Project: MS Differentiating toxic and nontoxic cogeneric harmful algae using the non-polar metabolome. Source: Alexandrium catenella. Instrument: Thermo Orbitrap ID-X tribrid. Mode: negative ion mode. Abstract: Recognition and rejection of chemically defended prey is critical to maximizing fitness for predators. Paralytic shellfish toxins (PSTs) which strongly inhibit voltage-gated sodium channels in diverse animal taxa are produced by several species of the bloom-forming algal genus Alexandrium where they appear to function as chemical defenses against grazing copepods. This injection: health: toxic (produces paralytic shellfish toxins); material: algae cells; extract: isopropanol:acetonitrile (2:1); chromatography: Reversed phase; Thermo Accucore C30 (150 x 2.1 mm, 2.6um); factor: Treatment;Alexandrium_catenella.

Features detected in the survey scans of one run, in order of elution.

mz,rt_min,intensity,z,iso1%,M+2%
1870.135,3.04,1.2e5,-,-,-
702.443,3.04,8.4e4,-,-,-
1342.921,3.05,1.6e5,1,64,-
1051.255,3.05,9.0e4,1,61,-
473.005,3.05,8.4e4,-,-,-
160.842,3.05,8.4e4,-,-,-
569.022,3.05,8.1e4,-,-,-
499.004,3.05,7.8e4,-,-,-
1362.906,3.05,7.7e4,-,-,-
174.956,3.05,7.1e4,-,-,-
805.439,3.06,3.0e5,1,41,-
1669.070,3.06,1.8e5,1,75,-
672.449,3.06,1.2e5,-,-,-
539.481,3.06,8.5e4,-,-,-
1543.990,3.06,7.5e4,-,-,-
595.022,3.06,7.3e4,-,-,-
1005.580,3.07,4.4e5,1,56,23
926.658,3.07,1.6e5,1,53,-
837.585,3.07,1.2e5,1,59,-
1044.604,3.07,9.4e4,1,60,-
1541.038,3.07,7.5e4,-,-,-
785.485,3.07,7.4e4,-,-,-
370.994,3.07,7.0e4,-,-,-
483.009,3.07,7.0e4,-,-,-
802.548,3.08,2.3e5,1,47,-
982.663,3.08,2.3e5,1,49,-
1438.997,3.08,1.3e5,1,85,-
537.018,3.08,9.4e4,-,-,-
619.020,3.08,8.7e4,-,-,-
643.388,3.08,8.0e4,-,-,-
244.986,3.08,7.8e4,-,-,-
186.999,3.08,7.7e4,-,-,-
661.439,3.08,7.6e4,-,-,-
565.011,3.08,7.0e4,-,-,-
816.499,3.09,4.4e5,-,-,-
771.444,3.09,1.7e5,-,-,-
668.466,3.09,1.6e5,-,-,-
814.530,3.09,1.5e5,-,-,-
792.473,3.09,1.3e5,1,62,-
764.436,3.09,1.2e5,-,-,-
769.465,3.09,1.2e5,-,-,-
663.401,3.09,1.1e5,-,-,-
502.355,3.09,1.1e5,-,-,-
1062.926,3.09,9.6e4,-,-,-
1000.556,3.09,8.7e4,-,-,-
883.483,3.09,8.4e4,-,-,-
383.189,3.09,3.8e5,-,-,-
648.484,3.09,3.2e5,1,37,-
704.495,3.09,2.6e5,1,41,-
832.513,3.09,1.5e5,-,-,-
1212.916,3.09,1.5e5,-,-,-
308.998,3.09,1.2e5,-,-,-
669.412,3.09,1.1e5,-,-,-
465.018,3.09,9.1e4,-,-,-
639.401,3.09,8.9e4,-,-,-
551.033,3.09,8.7e4,-,-,-
753.471,3.09,8.2e4,-,-,-
696.431,3.09,7.9e4,-,-,-
547.022,3.09,7.9e4,-,-,-
1688.095,3.09,7.9e4,-,-,-
176.998,3.09,7.7e4,-,-,-
597.017,3.09,7.1e4,-,-,-
283.265,3.10,2.1e5,-,-,-
1578.129,3.10,1.9e5,1,93,-
461.307,3.10,1.5e5,-,-,-
323.013,3.10,1.3e5,-,-,-
969.524,3.10,1.1e5,-,-,-
700.492,3.10,1.1e5,-,-,-
180.989,3.10,9.0e4,-,-,-
601.029,3.10,8.1e4,-,-,-
440.998,3.10,8.0e4,-,-,-
979.544,3.10,7.7e4,-,-,-
401.005,3.10,7.6e4,-,-,-
497.397,3.10,7.1e4,-,-,-
760.454,3.11,2.5e5,1,64,-
788.486,3.11,2.1e5,-,-,-
1400.975,3.11,1.9e5,1,94,58
708.542,3.11,1.7e5,-,-,-
896.517,3.11,1.3e5,-,-,-
846.504,3.11,1.2e5,1,84,-
1708.173,3.11,1.1e5,1,96,-
973.512,3.11,1.0e5,1,63,-
866.556,3.11,9.7e4,-,-,-
1587.061,3.11,9.4e4,1,69,-
250.995,3.11,9.3e4,-,-,-
674.429,3.11,9.2e4,-,-,-
744.460,3.11,9.1e4,-,-,-
834.606,3.11,8.2e4,-,-,-
987.535,3.11,7.7e4,-,-,-
703.457,3.11,7.5e4,-,-,-
1253.773,3.12,2.5e5,1,83,38
858.501,3.12,2.0e5,1,50,68
750.514,3.12,1.6e5,1,66,-
795.506,3.12,1.3e5,1,61,-
655.421,3.12,1.1e5,-,-,-
991.502,3.12,1.0e5,-,-,-
685.443,3.12,9.4e4,-,-,-
669.452,3.12,8.0e4,-,-,-
213.015,3.12,8.0e4,-,-,-
194.989,3.12,7.9e4,-,-,-
